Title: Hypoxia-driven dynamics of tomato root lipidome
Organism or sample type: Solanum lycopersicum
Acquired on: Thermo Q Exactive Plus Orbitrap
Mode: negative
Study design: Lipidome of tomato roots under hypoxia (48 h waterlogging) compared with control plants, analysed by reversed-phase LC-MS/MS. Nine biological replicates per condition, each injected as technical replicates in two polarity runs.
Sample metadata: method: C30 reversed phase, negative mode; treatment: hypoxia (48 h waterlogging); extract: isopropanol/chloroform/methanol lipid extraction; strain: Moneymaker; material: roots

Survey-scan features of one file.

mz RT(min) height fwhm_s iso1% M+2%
256.906 15.19 3.1e5 6 17 -
136.890 15.19 2.6e5 15 - -
214.859 15.19 2.4e5 10 - -
198.864 15.19 2.2e5 6 - -
134.921 15.19 2.2e5 15 - -
303.899 15.19 2.0e5 10 - -
131.914 15.19 1.9e5 21 - -
213.910 15.19 1.9e5 13 - -
118.935 15.19 1.9e5 15 - -
260.899 15.19 1.7e5 6 - -
101.923 15.19 1.7e5 8 - -
160.934 15.19 1.7e5 11 - -
274.896 15.19 1.6e5 10 - -
128.927 15.19 1.5e5 13 - -
228.906 15.19 1.2e5 10 - -
160.990 15.19 1.2e5 13 - -
242.906 15.19 9.1e4 5 - -
135.894 15.19 9.0e4 14 - -
210.916 15.19 8.8e4 13 - -
629.126 15.19 8.6e4 10 41 -
336.856 15.19 8.2e4 11 - -
119.923 15.19 6.9e4 10 - -
330.857 15.19 5.9e4 11 - -
214.909 15.19 5.2e4 21 - -
102.931 15.21 1.5e5 15 - -
157.900 15.21 1.4e5 14 - -
115.915 15.21 1.2e5 18 - -
115.960 15.21 9.4e4 24 - -
115.923 15.21 8.9e4 11 - -
115.880 15.21 8.1e4 26 - -
176.912 15.21 7.6e4 8 - -
116.969 15.21 6.0e4 20 - -
193.931 15.21 5.9e4 10 - -
116.931 15.21 5.6e4 14 - -
643.179 15.24 2.4e5 21 - -
158.968 15.24 1.2e5 40 - -
138.018 15.29 2.3e5 80 - -
112.998 15.29 7.6e4 20 - -
519.406 15.29 5.8e4 11 - -
728.456 15.32 7.0e4 8 - -
828.450 15.32 5.6e4 10 - -
877.453 15.35 1.2e5 15 59 -
829.453 15.35 5.4e4 7 - -
773.534 15.37 1.8e5 13 48 -
876.455 15.37 6.4e4 13 - -
138.018 15.39 2.2e5 23 - -
778.561 15.41 2.0e5 13 49 16
702.509 15.41 1.3e5 13 41 -
567.382 15.43 2.7e5 12 38 39
951.513 15.43 1.0e5 10 74 50
766.540 15.46 1.7e5 8 41 -
582.510 15.46 1.4e5 9 38 -
954.659 15.46 9.3e4 10 67 -
937.611 15.46 8.0e4 10 84 24
696.490 15.46 6.1e4 8 - -
709.552 15.46 5.6e4 8 - -
144.959 15.46 5.3e4 42 - -
761.534 15.49 4.0e5 11 43 12
158.892 15.49 6.3e4 14 - -
799.558 15.51 3.8e5 11 55 16
226.978 15.51 1.6e5 11 - -
112.944 15.51 1.1e5 10 - -
332.827 15.51 5.9e4 10 - -
113.023 15.54 2.4e5 14 - -
127.039 15.54 1.2e5 34 - -
523.356 15.57 8.6e4 11 50 33
875.566 15.57 5.2e4 13 63 -
842.592 15.60 3.7e5 12 48 17
601.344 15.66 2.8e5 12 44 62
248.960 15.66 1.1e5 17 - -
788.548 15.66 8.1e4 13 42 -
551.199 15.68 2.0e5 17 32 -
863.566 15.68 7.4e4 9 72 -
963.627 15.71 4.4e5 12 59 19
146.922 15.71 3.2e5 38 - -
787.552 15.71 7.4e4 12 - -
715.337 15.71 6.0e4 9 36 42
825.574 15.74 3.2e5 10 56 16
100.925 15.79 4.8e5 26 - -
217.854 15.79 3.5e5 5 - -
160.917 15.79 2.3e5 24 - -
201.858 15.79 2.2e5 5 - -
213.910 15.79 2.0e5 26 - -
134.921 15.79 1.8e5 26 - -
102.931 15.79 1.6e5 26 - -
228.906 15.79 1.0e5 31 - -
210.916 15.79 9.9e4 10 - -
112.998 15.79 9.2e4 39 - -
198.864 15.79 9.0e4 5 - -
114.933 15.82 5.5e5 27 - -
130.928 15.82 2.6e5 26 - -
128.927 15.82 1.1e5 26 - -
157.900 15.82 9.8e4 24 - -
158.968 15.82 9.2e4 16 - -
176.912 15.82 8.0e4 24 - -
800.545 15.82 7.5e4 13 48 -
115.923 15.82 6.9e4 31 - -
629.127 15.82 6.2e4 22 - -
340.860 15.84 1.0e5 41 - -
228.994 15.84 8.2e4 543 - -
190.888 15.90 1.3e5 31 - -
598.191 15.90 9.4e4 44 - -
343.853 15.90 8.5e4 33 - -
190.921 15.90 5.3e4 27 - -
341.857 15.92 1.9e5 47 - -
989.642 15.92 1.7e5 13 61 17
583.137 15.92 7.6e4 29 - -
192.890 15.92 5.4e4 34 - -
146.922 15.95 3.1e5 16 - -
894.609 15.95 7.2e4 11 45 -
159.982 15.95 5.8e4 26 - -
178.977 15.95 5.5e4 44 - -
690.508 15.98 2.6e5 10 49 -
673.481 15.98 1.3e5 29 - -
187.888 15.98 9.0e4 32 - -
158.911 15.98 6.4e4 18 - -
134.893 16.00 4.3e5 10 - -
749.534 16.00 3.1e5 13 49 16
259.901 16.00 2.5e5 13 - -
112.946 16.00 1.8e5 37 - -
118.935 16.00 1.6e5 26 - -
221.878 16.00 1.2e5 32 - -
158.968 16.00 1.1e5 18 - -
115.916 16.00 1.1e5 18 - -
160.990 16.00 1.1e5 16 - -
115.879 16.00 1.0e5 22 - -
206.883 16.00 7.2e4 32 - -
260.916 16.00 6.1e4 18 - -
146.938 16.00 5.6e4 26 - -
142.928 16.03 6.0e5 26 - -
118.923 16.03 5.1e5 21 - -
160.973 16.03 4.5e5 29 - -
189.920 16.03 4.1e5 32 - -
222.878 16.03 3.3e5 31 - -
226.978 16.03 3.1e5 26 - -
219.878 16.03 1.9e5 26 - -
131.914 16.03 1.9e5 27 - -
216.879 16.03 1.8e5 33 - -
303.899 16.03 1.7e5 13 32 -
201.859 16.03 1.3e5 13 - -
146.927 16.03 1.1e5 26 - -
115.915 16.03 1.1e5 26 - -
156.894 16.03 1.0e5 32 - -
333.856 16.03 8.8e4 13 - -
184.889 16.03 8.3e4 32 - -
407.169 16.03 7.8e4 32 - -
119.923 16.03 7.6e4 16 - -
144.959 16.03 7.4e4 24 - -
335.856 16.03 7.3e4 19 - -
116.886 16.03 6.1e4 24 - -
189.888 16.03 5.8e4 24 - -
144.917 16.03 5.7e4 14 - -
144.866 16.03 5.6e4 24 - -
199.850 16.06 2.3e5 14 - -
112.981 16.06 1.8e5 34 - -
162.892 16.06 1.7e5 33 - -
136.890 16.06 1.5e5 14 - -
145.926 16.06 1.4e5 26 - -
336.856 16.06 1.3e5 14 - -
224.880 16.06 1.3e5 31 - -
160.892 16.06 1.1e5 24 - -
256.906 16.06 1.1e5 13 - -
101.923 16.06 1.1e5 26 - -
160.935 16.06 1.1e5 26 - -
158.981 16.06 1.0e5 29 - -
101.940 16.06 9.2e4 26 - -
159.040 16.06 9.0e4 31 - -
334.855 16.06 8.7e4 14 - -
257.909 16.06 7.1e4 51 - -
115.941 16.06 6.6e4 26 - -
330.857 16.06 6.4e4 14 - -
699.498 16.06 6.2e4 13 - -
183.897 16.06 6.1e4 19 - -
214.909 16.06 6.0e4 13 - -
116.932 16.06 6.0e4 16 - -
342.855 16.09 3.0e5 32 - -
159.893 16.09 1.3e5 24 - -
218.878 16.09 1.1e5 31 - -
261.914 16.09 9.7e4 31 - -
828.577 16.09 8.5e4 13 60 -
188.887 16.09 8.5e4 32 - -
770.571 16.09 6.6e4 14 70 -
674.485 16.09 6.1e4 26 - -
338.858 16.09 5.9e4 13 - -
116.969 16.09 5.2e4 11 - -
220.877 16.11 2.0e5 32 - -
643.179 16.11 1.9e5 29 53 -
332.827 16.11 1.2e5 26 - -
164.895 16.11 6.6e4 31 - -
158.969 16.11 6.5e4 8 - -
135.894 16.11 6.3e4 26 - -
115.959 16.11 5.2e4 34 - -
792.577 16.14 4.7e5 11 42 14
597.189 16.14 2.2e5 46 - -
112.980 16.14 1.9e5 71 - -
180.973 16.14 1.2e5 85 - -
173.925 16.14 1.2e5 55 - -
112.998 16.14 9.2e4 13 - -
161.893 16.14 6.5e4 32 - -
754.540 16.17 2.2e5 11 43 -
